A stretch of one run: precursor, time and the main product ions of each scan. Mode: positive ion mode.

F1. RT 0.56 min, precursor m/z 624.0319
strong (>30%): 622.0292
medium (5-30%): 477.9887 540.0049

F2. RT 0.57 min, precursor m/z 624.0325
strong (>30%): 622.0288
medium (5-30%): 477.9875 540.0055
weak (<5%): 558.0149

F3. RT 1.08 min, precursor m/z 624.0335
strong (>30%): 622.0289
medium (5-30%): 540.0056
weak (<5%): 477.9881

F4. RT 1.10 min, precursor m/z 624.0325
strong (>30%): 622.0290
medium (5-30%): 477.9893 540.0052
weak (<5%): 558.0154

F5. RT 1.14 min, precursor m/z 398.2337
strong (>30%): 113.9791 115.9590
medium (5-30%): 133.9684 178.9879 229.9275 238.8707 240.9026 247.9309 248.8999 252.9870 267.9542 306.0947 327.1550 375.2201

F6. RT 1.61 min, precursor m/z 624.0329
strong (>30%): 622.0289
medium (5-30%): 540.0040
weak (<5%): 477.9872

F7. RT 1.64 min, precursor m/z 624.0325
strong (>30%): 622.0291
medium (5-30%): 540.0050
weak (<5%): 477.9869 558.0151

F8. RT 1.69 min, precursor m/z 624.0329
strong (>30%): 622.0294
medium (5-30%): 477.9878 540.0059
weak (<5%): 558.0153

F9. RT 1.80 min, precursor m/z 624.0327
strong (>30%): 622.0302
medium (5-30%): 477.9884 540.0064
weak (<5%): 558.0154

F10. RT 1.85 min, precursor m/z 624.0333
strong (>30%): 622.0295
medium (5-30%): 477.9884 540.0049
weak (<5%): 558.0171

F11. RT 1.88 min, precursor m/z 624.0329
strong (>30%): 622.0290
medium (5-30%): 477.9883 540.0052 558.0141

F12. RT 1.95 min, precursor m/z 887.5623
strong (>30%): 341.3031 627.5323 628.5350 629.5421
medium (5-30%): 109.1003 129.1023 133.1014 203.1800 283.0184 342.3043 401.3775 603.5263 605.5505 885.5380

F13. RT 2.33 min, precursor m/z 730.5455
strong (>30%): 184.0666 337.2608 339.2761
medium (5-30%): 121.0972 151.1433 294.3060 307.2872 338.2654 340.2810 341.2892 392.2781 589.5349 591.5071 591.5473

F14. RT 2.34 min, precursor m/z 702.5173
strong (>30%): 184.0663 339.2762
medium (5-30%): 95.0804 282.2632 297.2631 307.2869 313.2617 337.2662 340.2828 364.2454 365.2546 392.2737 563.5124 565.5276

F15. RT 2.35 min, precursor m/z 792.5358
strong (>30%): 184.0661 605.5267 606.5287
medium (5-30%): 185.0692 265.2409 339.2768 341.2892 352.2705 604.5152 607.5329
weak (<5%): 109.0961 135.1101 186.0707 267.2566

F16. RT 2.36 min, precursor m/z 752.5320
strong (>30%): 184.0668 361.2625 362.2632 363.2745
medium (5-30%): 107.0848 203.1711 264.2612 269.2124 294.3057 307.2947 389.2921 392.2798 611.5193 613.5398

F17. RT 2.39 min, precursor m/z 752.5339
strong (>30%): 184.0676 361.2636 392.2805
medium (5-30%): 135.1104 159.1117 175.1422 185.0709 294.3070 307.2912 362.2653 363.2762 364.2781 389.2951 613.5374

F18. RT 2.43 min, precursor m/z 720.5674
strong (>30%): 184.0678
medium (5-30%): 185.0711 577.4983 578.5038 720.5695

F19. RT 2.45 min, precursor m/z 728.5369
strong (>30%): 184.0672 337.2632 339.2790
medium (5-30%): 265.2459 294.3069 307.2887 308.2900 338.2671 340.2805 341.2900 390.2663 392.2806 587.5264 589.5285

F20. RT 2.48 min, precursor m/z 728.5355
strong (>30%): 184.0678 337.2627 339.2780
medium (5-30%): 109.0979 123.1127 294.3031 307.2906 338.2674 340.2820 341.2890 392.2806 393.2814 589.5376 591.5144

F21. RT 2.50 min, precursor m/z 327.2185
strong (>30%): 327.2180
medium (5-30%): 98.9759 119.0798 147.1115 149.0191 178.9754 185.0904 212.8694 215.8845 237.1122 243.8688 309.1563 325.2047 325.2701

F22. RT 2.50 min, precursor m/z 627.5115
strong (>30%): 327.2167 328.2190 624.0137
medium (5-30%): 105.0670 133.1003 184.0674 301.1291 303.2296 325.2015 327.1770 342.3013 440.3338 442.3009 625.0134

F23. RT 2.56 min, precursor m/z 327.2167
strong (>30%): 327.2166
medium (5-30%): 184.1963 186.2170 187.1039 192.8583 197.0909 282.2641 325.1992
weak (<5%): 95.0847 104.9306 110.1057 212.1118 213.1172 235.0736

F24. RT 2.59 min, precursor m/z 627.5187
strong (>30%): 327.2211
medium (5-30%): 301.1334 305.2382 321.2313 328.2240 341.2987 342.2978 349.2299 624.0214 627.5189
weak (<5%): 203.1735 325.2076

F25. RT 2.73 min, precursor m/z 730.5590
strong (>30%): 184.0698 339.2837
medium (5-30%): 294.3110 307.2931 337.2685 338.2710 340.2858 392.2847

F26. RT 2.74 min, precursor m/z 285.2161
strong (>30%): 285.2166
medium (5-30%): 119.0824 121.0996 135.1130 145.0977 157.0962 165.1251 173.0919 173.1307 177.1246 189.1635 199.1463 201.1267 283.2004

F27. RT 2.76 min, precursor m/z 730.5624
strong (>30%): 184.0709 339.2841
medium (5-30%): 307.2950 337.2692 338.2718 340.2893 392.2852 589.5456
weak (<5%): 591.5563

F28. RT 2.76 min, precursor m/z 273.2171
strong (>30%): 145.0971 201.1616 258.1917 273.2172
medium (5-30%): 105.0686 107.0833 111.0792 135.0771 149.0963 159.1140 163.1088 177.1617 255.2065 259.1988

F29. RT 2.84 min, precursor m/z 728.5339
strong (>30%): 337.2622 339.2775
medium (5-30%): 109.0966 135.1126 184.0668 294.3045 307.2882 308.2890 338.2660 340.2813 390.2625 392.2788 589.5372 591.5460

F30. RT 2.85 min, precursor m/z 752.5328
strong (>30%): 184.0674 361.2618
medium (5-30%): 185.0700 186.0711 203.1725 294.3065 307.2889 362.2641 363.2759 392.2782 749.5925
weak (<5%): 109.0962 389.2904 613.5338

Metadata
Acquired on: maXis
Run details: method: aqueous extract, maXis; run type: blank
Study: Human dataset
